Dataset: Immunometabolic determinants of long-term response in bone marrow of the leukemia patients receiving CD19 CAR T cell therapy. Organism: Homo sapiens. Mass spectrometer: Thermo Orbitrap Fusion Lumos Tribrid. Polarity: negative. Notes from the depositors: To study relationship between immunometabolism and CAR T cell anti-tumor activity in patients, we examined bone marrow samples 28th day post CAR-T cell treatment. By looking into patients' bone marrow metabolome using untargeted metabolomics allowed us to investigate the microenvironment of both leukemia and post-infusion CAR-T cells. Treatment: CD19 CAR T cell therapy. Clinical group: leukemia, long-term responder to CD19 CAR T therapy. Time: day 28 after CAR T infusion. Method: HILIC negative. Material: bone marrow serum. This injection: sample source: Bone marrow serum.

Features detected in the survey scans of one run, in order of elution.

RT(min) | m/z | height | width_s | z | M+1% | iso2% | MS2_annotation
0.05 | 283.264 | 2.2e7 | 5 | 1 | 20 | 2 |
0.05 | 255.233 | 1.8e7 | 4 | 1 | 18 | 1 |
0.10 | 112.986 | 1.0e7 | 3 | - | - | - |
0.10 | 119.017 | 1.5e6 | 48 | - | - | - |
0.16 | 141.017 | 2.9e6 | 48 | - | - | - |
0.55 | 112.986 | 1.2e7 | 40 | - | - | - |
0.69 | 293.176 | 4.0e6 | 48 | 1 | 19 | 3 | C17H25O4-
0.71 | 297.153 | 2.1e6 | 48 | 1 | 16 | - | C16H25O3S-
0.71 | 498.931 | 1.6e6 | 3 | 1 | 10 | - |
0.71 | 398.937 | 1.5e6 | 3 | 1 | 6 | - |
0.72 | 116.928 | 8.1e6 | 48 | - | - | - |
0.72 | 298.943 | 3.5e6 | 3 | 1 | 4 | 4 |
0.72 | 309.001 | 2.9e6 | 3 | 1 | 12 | 9 |
0.72 | 229.044 | 2.2e6 | 3 | 1 | 12 | 4 |
0.72 | 253.083 | 1.7e6 | 3 | 1 | 11 | - | C11H13N2O5-
0.73 | 244.908 | 6.3e6 | 3 | 1 | 9 | 97 |
0.73 | 248.902 | 2.0e6 | 3 | 1 | 9 | 10 |
0.75 | 243.023 | 2.4e8 | 3 | 1 | 13 | 4 |
0.75 | 465.040 | 4.7e6 | 3 | 1 | 21 | 7 |
0.75 | 220.941 | 2.0e6 | 3 | 1 | 7 | 65 | C7H3Cl2O4-
0.75 | 310.838 | 1.6e6 | 3 | - | - | - |
0.75 | 266.889 | 1.6e6 | 3 | - | - | - |
0.77 | 208.973 | 7.8e6 | 3 | 1 | 6 | 5 | C6H3F2O4S-
0.77 | 452.100 | 3.5e6 | 3 | 1 | 25 | - |
0.78 | 89.025 | 3.6e6 | 2 | - | - | - | C3H5O3-
0.78 | 189.997 | 2.1e6 | 3 | 1 | 10 | - |
0.78 | 259.018 | 1.2e6 | 3 | 1 | 14 | - |
0.79 | 203.002 | 3.0e6 | 3 | 1 | 7 | 4 | C7H7O5S-
0.80 | 230.997 | 3.0e7 | 3 | 1 | 8 | 4 |
0.80 | 227.046 | 3.4e6 | 3 | 1 | 13 | 11 | C12H7N2O3-
0.80 | 151.040 | 2.3e6 | 3 | 1 | 9 | - |
0.80 | 263.002 | 1.6e6 | 3 | 1 | 12 | - | C12H7O5S-
0.80 | 271.065 | 1.5e6 | 3 | - | - | - |
0.81 | 112.986 | 1.1e7 | 6 | - | - | - |
0.81 | 213.023 | 4.4e6 | 2 | - | - | - | C9H9O4S-
0.82 | 273.080 | 1.4e8 | 2 | 1 | 14 | 4 | C12H17O5S-
0.82 | 261.023 | 1.7e6 | 2 | - | - | - |
0.82 | 421.227 | 1.5e6 | 2 | - | - | - | C20H37O7S-
0.83 | 473.283 | 6.4e6 | 2 | 1 | 28 | 5 | C28H42O4P-
0.83 | 116.929 | 5.1e6 | 3 | - | - | - |
0.83 | 352.086 | 2.0e6 | 2 | 1 | 15 | - | C16H18NO6S-
0.84 | 79.957 | 7.2e6 | 2 | - | - | - |
0.85 | 187.007 | 8.4e8 | 2 | 1 | 8 | 4 | C7H7O4S-
0.85 | 107.050 | 2.1e7 | 2 | 1 | 8 | - | C7H7O-
0.85 | 507.352 | 1.7e7 | 2 | 1 | 31 | 5 |
0.85 | 465.305 | 8.4e6 | 2 | 1 | 30 | - |
0.85 | 505.336 | 7.6e6 | 2 | 1 | 34 | - |
0.85 | 265.148 | 4.1e6 | 2 | 1 | 11 | - |
0.85 | 375.022 | 2.7e6 | 2 | 1 | 14 | 8 |
0.85 | 172.991 | 2.7e6 | 3 | 1 | 4 | - |
0.85 | 179.883 | 2.5e6 | 5 | - | - | - |
0.85 | 266.964 | 1.8e6 | 2 | - | - | - |
0.86 | 397.004 | 4.2e6 | 5 | 1 | 16 | 7 | C14H14NaO8S2-
0.87 | 479.284 | 2.0e6 | 2 | 1 | 32 | - |
0.87 | 153.019 | 1.4e6 | 2 | - | - | - |
0.89 | 157.901 | 3.8e6 | 3 | - | - | - |
0.90 | 245.049 | 1.5e7 | 2 | 1 | 10 | 4 |
0.91 | 351.164 | 1.8e6 | 2 | - | - | - | C19H27O4S-
0.91 | 165.041 | 1.6e6 | 5 | - | - | - |
0.92 | 399.062 | 5.5e7 | 2 | 1 | 22 | - | C20H13F2N2O3S-
0.92 | 355.072 | 4.0e7 | 2 | 1 | 21 | 4 | C19H13F2N2OS-
0.92 | 185.018 | 5.6e6 | 2 | - | - | - |
0.92 | 141.017 | 1.6e6 | 6 | - | - | - |
0.93 | 325.184 | 5.4e7 | 3 | 1 | 19 | 4 |
0.93 | 339.200 | 3.1e7 | 3 | 1 | 21 | 4 |
0.93 | 395.190 | 1.5e7 | 2 | 1 | 23 | - |
0.93 | 289.075 | 1.6e6 | 3 | - | - | - |
0.93 | 313.079 | 1.5e6 | 2 | 1 | 20 | 16 |
0.93 | 304.021 | 1.5e6 | 2 | - | - | - |
0.94 | 311.169 | 6.9e7 | 3 | 1 | 19 | 4 | C17H27O3S-
0.94 | 381.374 | 7.3e6 | 2 | - | - | - |
0.94 | 391.359 | 5.3e6 | 2 | - | - | - |
0.94 | 393.374 | 4.7e6 | 2 | - | - | - |
0.94 | 395.390 | 4.3e6 | 2 | - | - | - |
0.94 | 427.216 | 3.5e6 | 2 | - | - | - |
0.94 | 379.358 | 3.1e6 | 3 | - | - | - |
0.94 | 377.343 | 2.2e6 | 2 | - | - | - |
0.94 | 389.343 | 2.0e6 | 2 | - | - | - |
0.94 | 239.060 | 1.1e8 | 2 | - | - | - |
0.94 | 223.028 | 8.9e7 | 2 | - | - | - |
0.94 | 240.060 | 1.6e7 | 2 | - | - | - |
0.94 | 224.028 | 1.2e7 | 2 | - | - | - |
0.94 | 241.057 | 1.2e7 | 2 | - | - | - |
0.94 | 225.025 | 9.1e6 | 2 | - | - | - |
0.94 | 374.245 | 4.6e6 | 2 | 1 | 24 | - |
0.94 | 353.343 | 3.3e6 | 2 | - | - | - |
0.94 | 365.343 | 2.9e6 | 3 | - | - | - |
0.95 | 222.048 | 6.8e8 | 3 | 1 | 11 | - | C10H6F2N3O-
0.95 | 367.158 | 3.2e8 | 3 | 1 | 22 | 4 |
0.95 | 213.049 | 3.4e7 | 3 | 1 | 13 | 4 | C12H9N2S-
0.95 | 297.153 | 2.7e7 | 3 | 1 | 17 | 4 | C16H25O3S-
0.95 | 202.042 | 2.3e7 | 3 | 1 | 5 | - |
0.95 | 436.105 | 6.3e6 | 3 | 1 | 24 | - |
0.95 | 472.082 | 3.9e6 | 2 | - | - | - |
0.95 | 339.327 | 2.2e6 | 2 | - | - | - |
0.95 | 113.021 | 1.9e6 | 3 | - | - | - |
0.95 | 359.296 | 1.8e6 | 2 | - | - | - |
0.95 | 351.327 | 1.6e6 | 2 | - | - | - |
0.95 | 108.020 | 1.5e6 | 3 | - | - | - |
0.95 | 474.079 | 1.3e6 | 4 | - | - | - |
0.96 | 331.264 | 7.5e7 | 2 | 1 | 24 | - |
0.96 | 417.323 | 6.9e7 | 3 | 1 | 26 | 4 |
0.96 | 309.280 | 3.8e7 | 2 | 1 | 18 | - |
0.96 | 307.264 | 3.7e7 | 2 | 1 | 21 | - |
0.96 | 511.162 | 2.3e7 | 2 | 1 | 30 | - |
0.96 | 415.307 | 1.3e7 | 3 | 1 | 25 | - |
0.96 | 639.558 | 8.6e6 | 2 | 1 | 38 | - |
0.96 | 295.264 | 7.7e6 | 2 | - | - | - |
0.96 | 311.296 | 4.6e6 | 2 | - | - | - |
0.96 | 333.280 | 3.2e6 | 4 | - | - | - |
0.96 | 393.278 | 2.8e6 | 3 | - | - | - |
0.96 | 425.401 | 2.7e6 | 2 | - | - | - |
0.96 | 416.099 | 2.0e6 | 3 | - | - | - |
0.96 | 377.201 | 1.8e6 | 2 | - | - | - |
0.96 | 198.026 | 1.3e6 | 2 | - | - | - |
0.98 | 281.248 | 1.4e9 | 2 | 1 | 20 | 2 |
0.98 | 303.233 | 3.1e8 | 2 | 1 | 22 | 2 | FA 20:4, C20H32O2 [M-H]-
0.98 | 327.233 | 1.8e8 | 2 | 1 | 24 | - | C22H31O2-
0.98 | 283.264 | 1.5e8 | 2 | 1 | 19 | 2 |
0.98 | 329.249 | 1.0e8 | 2 | 1 | 23 | - | C22H34O2 [M-H]-
0.98 | 369.174 | 8.6e7 | 3 | 1 | 22 | 4 |
0.98 | 305.249 | 6.7e7 | 2 | 1 | 22 | - |
0.98 | 389.291 | 6.7e7 | 3 | 1 | 23 | 3 |
0.98 | 397.369 | 2.8e7 | 4 | 1 | 28 | - |
0.98 | 411.385 | 2.8e7 | 2 | 1 | 27 | - |
0.98 | 409.369 | 1.4e7 | 2 | 1 | 27 | - |
0.98 | 611.526 | 8.1e6 | 2 | 1 | 48 | 22 |
0.98 | 421.369 | 7.9e6 | 2 | 1 | 29 | - |
0.98 | 423.385 | 6.3e6 | 3 | 1 | 29 | - |
0.98 | 269.249 | 5.1e6 | 3 | - | - | - |
0.98 | 407.353 | 4.6e6 | 2 | - | - | - |
0.98 | 637.543 | 4.4e6 | 2 | 1 | 58 | - |
0.98 | 413.291 | 3.5e6 | 3 | 1 | 23 | - |
0.98 | 395.353 | 3.4e6 | 2 | - | - | - |
0.98 | 70.313 | 2.9e6 | 2 | - | - | - |
0.98 | 282.260 | 2.7e6 | 2 | - | - | - |
0.98 | 365.246 | 2.5e6 | 3 | - | - | - |
0.98 | 435.385 | 1.9e6 | 4 | - | - | - |
0.98 | 563.504 | 1.8e6 | 3 | - | - | - |
0.98 | 70.312 | 1.8e6 | 2 | - | - | - |
0.98 | 433.369 | 1.8e6 | 4 | - | - | - |
0.98 | 419.354 | 1.4e6 | 4 | - | - | - |
0.98 | 431.354 | 1.3e6 | 3 | - | - | - |
0.98 | 293.249 | 1.2e6 | 4 | - | - | - |
0.98 | 279.233 | 1.0e9 | 2 | 1 | 19 | - |
0.98 | 255.233 | 2.3e8 | 3 | 1 | 18 | 1 |
0.98 | 277.218 | 1.9e8 | 2 | 1 | 20 | - |
0.98 | 301.217 | 1.9e7 | 2 | 1 | 20 | - |
0.98 | 470.111 | 1.3e7 | 3 | 1 | 25 | - |
0.98 | 267.233 | 7.5e6 | 2 | 1 | 19 | - |
0.98 | 609.511 | 4.4e6 | 2 | - | - | - |
0.98 | 325.275 | 1.6e6 | 2 | - | - | - |
0.99 | 253.217 | 9.5e7 | 2 | 1 | 18 | - |
0.99 | 583.257 | 3.0e7 | 2 | 1 | 37 | 8 |
0.99 | 397.206 | 1.3e7 | 2 | 1 | 22 | - |
0.99 | 441.395 | 1.3e7 | 2 | - | - | - |
0.99 | 116.929 | 1.1e7 | 8 | - | - | - |
0.99 | 238.043 | 1.0e7 | 2 | - | - | - |
0.99 | 439.380 | 7.2e6 | 2 | 1 | 29 | - |
0.99 | 452.100 | 6.6e6 | 3 | 1 | 22 | - |
0.99 | 437.364 | 4.5e6 | 3 | 1 | 30 | - |
0.99 | 451.380 | 4.3e6 | 3 | 1 | 34 | - |
0.99 | 249.186 | 4.0e6 | 2 | - | - | - |
0.99 | 275.202 | 4.0e6 | 2 | - | - | - |
0.99 | 447.312 | 3.6e6 | 2 | - | - | - |
0.99 | 551.468 | 3.3e6 | 3 | 1 | 38 | - |
0.99 | 561.488 | 3.0e6 | 3 | 1 | 44 | - |
0.99 | 251.202 | 2.7e6 | 2 | - | - | - |
0.99 | 313.120 | 2.5e6 | 2 | - | - | - |
0.99 | 431.302 | 2.0e6 | 2 | - | - | - |
0.99 | 453.396 | 1.4e6 | 3 | - | - | - |
0.99 | 241.217 | 1.4e6 | 2 | - | - | - |
1.00 | 557.458 | 2.3e7 | 2 | 1 | 40 | - | C36H61O4-
1.00 | 495.406 | 1.9e7 | 2 | 1 | 28 | - | C30H55O5-
1.00 | 212.002 | 1.2e7 | 5 | 1 | 10 | 5 | C8H6NO4S-
1.00 | 225.186 | 9.8e6 | 2 | 1 | 13 | - |
1.00 | 227.202 | 9.1e6 | 3 | - | - | - |
1.00 | 295.228 | 8.8e6 | 4 | - | - | - |
1.00 | 223.170 | 8.6e6 | 2 | 1 | 15 | - |
1.00 | 501.395 | 8.2e6 | 3 | 1 | 35 | - |
1.00 | 559.473 | 8.2e6 | 3 | 1 | 34 | - |
1.00 | 549.453 | 7.1e6 | 3 | 1 | 33 | - |
1.00 | 503.411 | 6.5e6 | 2 | 1 | 32 | - |
1.00 | 577.484 | 6.5e6 | 4 | 1 | 42 | - |
1.00 | 555.442 | 5.5e6 | 3 | 1 | 35 | - |
1.00 | 529.427 | 3.6e6 | 2 | - | - | - |
1.00 | 461.364 | 2.7e6 | 3 | - | - | - |
1.00 | 505.427 | 2.6e6 | 2 | - | - | - |
1.00 | 293.212 | 2.4e6 | 4 | - | - | - |
1.00 | 531.442 | 2.1e6 | 2 | - | - | - |
1.00 | 313.239 | 2.1e6 | 2 | - | - | - |
1.00 | 403.358 | 2.1e6 | 3 | - | - | - |
1.00 | 523.437 | 1.6e6 | 4 | - | - | - |
1.00 | 117.929 | 1.5e6 | 7 | - | - | - |
1.00 | 479.411 | 1.4e6 | 2 | - | - | - |
1.00 | 479.374 | 1.4e6 | 3 | - | - | - |
1.00 | 463.380 | 1.3e6 | 3 | - | - | - |
1.01 | 151.040 | 5.4e8 | 3 | 1 | 9 | 1 |
1.01 | 207.103 | 5.9e7 | 2 | 1 | 13 | - | C12H15O3-
1.01 | 269.131 | 2.4e7 | 2 | 1 | 16 | - | C14H22O3P-
